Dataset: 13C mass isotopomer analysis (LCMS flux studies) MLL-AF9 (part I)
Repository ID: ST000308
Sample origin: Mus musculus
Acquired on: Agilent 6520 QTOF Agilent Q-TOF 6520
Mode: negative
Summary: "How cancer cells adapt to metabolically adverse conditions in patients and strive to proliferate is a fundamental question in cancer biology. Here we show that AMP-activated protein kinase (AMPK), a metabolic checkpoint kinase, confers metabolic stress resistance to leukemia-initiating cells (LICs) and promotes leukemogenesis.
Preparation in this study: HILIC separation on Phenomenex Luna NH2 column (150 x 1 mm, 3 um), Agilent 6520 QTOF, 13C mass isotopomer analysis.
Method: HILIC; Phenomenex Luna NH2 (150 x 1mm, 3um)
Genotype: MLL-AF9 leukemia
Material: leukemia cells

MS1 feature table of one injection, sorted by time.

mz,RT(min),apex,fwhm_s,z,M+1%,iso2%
802.558,5.66,2.6e3,87,-,-,-
689.555,5.67,3.1e3,56,-,-,-
391.286,5.67,1.8e3,55,-,-,-
208.064,5.71,5.3e3,22,1,15,-
116.062,5.71,2.6e3,33,-,-,-
798.512,5.71,2.0e3,29,-,-,-
847.633,5.71,1.5e3,28,1,77,-
718.438,5.71,1.5e3,53,-,-,-
713.495,5.72,1.5e3,99,-,-,-
345.102,5.74,1.6e3,11,-,-,-
743.533,5.77,4.1e3,49,-,-,-
795.520,5.77,3.3e3,17,-,-,-
845.566,5.79,1.9e3,29,-,-,-
559.468,5.79,1.3e3,52,-,-,-
690.522,5.82,2.2e3,46,-,-,-
746.555,5.84,1.9e3,52,-,-,-
391.287,5.84,1.8e3,13,-,-,-
847.617,5.86,1.3e3,14,1,86,-
845.574,5.89,2.1e3,5,-,-,-
558.466,5.91,2.7e3,61,-,-,-
826.492,5.92,2.4e3,15,-,-,-
187.104,5.92,1.2e3,29,-,-,-
765.556,5.94,4.4e3,77,-,-,-
116.056,5.94,1.8e3,11,-,-,-
798.525,5.96,1.4e3,15,-,-,-
74.025,5.97,1.6e3,49,-,-,-
135.038,6.01,2.1e3,9,-,-,-
560.466,6.01,1.6e3,51,-,-,-
467.167,6.01,1.2e3,7,-,-,-
388.826,6.02,1.7e3,109,-,-,-
827.494,6.04,1.4e3,25,-,-,-
321.074,6.06,2.2e3,102,1,31,-
718.531,6.06,1.4e3,8,-,-,-
824.481,6.09,3.8e3,66,-,-,-
572.479,6.09,1.2e3,24,-,-,-
867.577,6.11,1.6e3,40,-,-,-
743.540,6.12,4.2e3,16,-,-,-
752.560,6.14,1.5e3,23,-,-,-
826.483,6.16,3.2e3,33,-,-,-
193.060,6.16,1.4e3,14,-,-,-
116.057,6.16,1.2e3,8,-,-,-
845.564,6.17,2.3e3,28,-,-,-
825.486,6.17,2.0e3,51,-,-,-
242.176,6.19,1.9e3,39,-,-,-
772.539,6.19,1.7e3,69,-,-,-
840.447,6.19,1.5e3,23,1,50,-
327.030,6.19,1.5e3,23,-,-,-
146.079,6.19,1.3e3,10,-,-,-
745.557,6.21,2.3e3,82,-,-,-
467.170,6.21,1.9e3,70,-,-,-
345.097,6.21,1.7e3,8,-,-,-
799.538,6.21,1.4e3,35,-,-,-
718.531,6.24,1.5e3,32,-,-,-
847.605,6.27,1.3e3,29,-,-,-
192.065,6.31,5.2e3,28,-,-,-
981.024,6.31,1.5e3,12,-,-,-
345.107,6.34,2.1e3,11,-,-,-
866.588,6.36,2.3e3,57,-,-,-
800.540,6.37,1.4e3,10,-,-,-
131.053,6.39,3.0e3,43,-,-,-
360.120,6.39,1.4e3,51,-,-,-
826.495,6.41,2.9e3,16,-,-,-
211.079,6.42,1.4e3,41,-,-,-
272.096,6.42,1.3e3,18,-,-,-
270.082,6.44,4.2e3,45,-,-,-
176.042,6.47,1.7e3,68,-,-,-
303.049,6.52,5.8e3,47,1,30,51
172.097,6.52,3.7e3,17,-,-,-
748.552,6.54,2.0e3,8,-,-,-
851.500,6.54,1.5e3,38,-,-,-
800.537,6.54,1.3e3,12,-,-,-
824.572,6.56,1.3e3,17,-,-,-
799.547,6.56,1.3e3,36,-,-,-
798.540,6.57,1.3e3,37,-,-,-
128.034,6.61,2.6e3,57,-,-,-
746.564,6.62,2.6e3,46,-,-,-
802.552,6.64,2.5e3,16,-,-,-
146.081,6.64,2.4e3,40,-,-,-
851.508,6.64,1.7e3,32,-,-,-
199.166,6.64,1.3e3,7,-,-,-
223.027,6.64,1.2e3,75,-,-,-
599.231,6.66,6.0e3,104,-,-,-
852.499,6.66,2.6e3,56,-,-,-
826.520,6.66,2.0e3,7,-,-,-
235.107,6.66,1.3e3,20,-,-,-
712.491,6.67,3.2e3,106,-,-,-
345.106,6.67,2.2e3,15,-,-,-
748.564,6.67,1.7e3,15,-,-,-
265.121,6.67,1.5e3,17,-,-,-
796.541,6.69,4.6e3,72,-,-,-
846.612,6.69,1.6e3,8,-,-,-
272.097,6.69,1.3e3,18,-,-,-
600.233,6.71,3.5e3,93,-,-,-
389.305,6.71,2.1e3,82,-,-,-
692.653,6.71,1.6e3,66,-,-,-
853.502,6.71,1.3e3,37,-,-,-
844.560,6.72,4.2e3,134,-,-,-
172.957,6.74,2.1e3,82,-,-,-
847.613,6.74,1.4e3,21,-,-,-
850.497,6.76,3.1e3,54,-,-,-
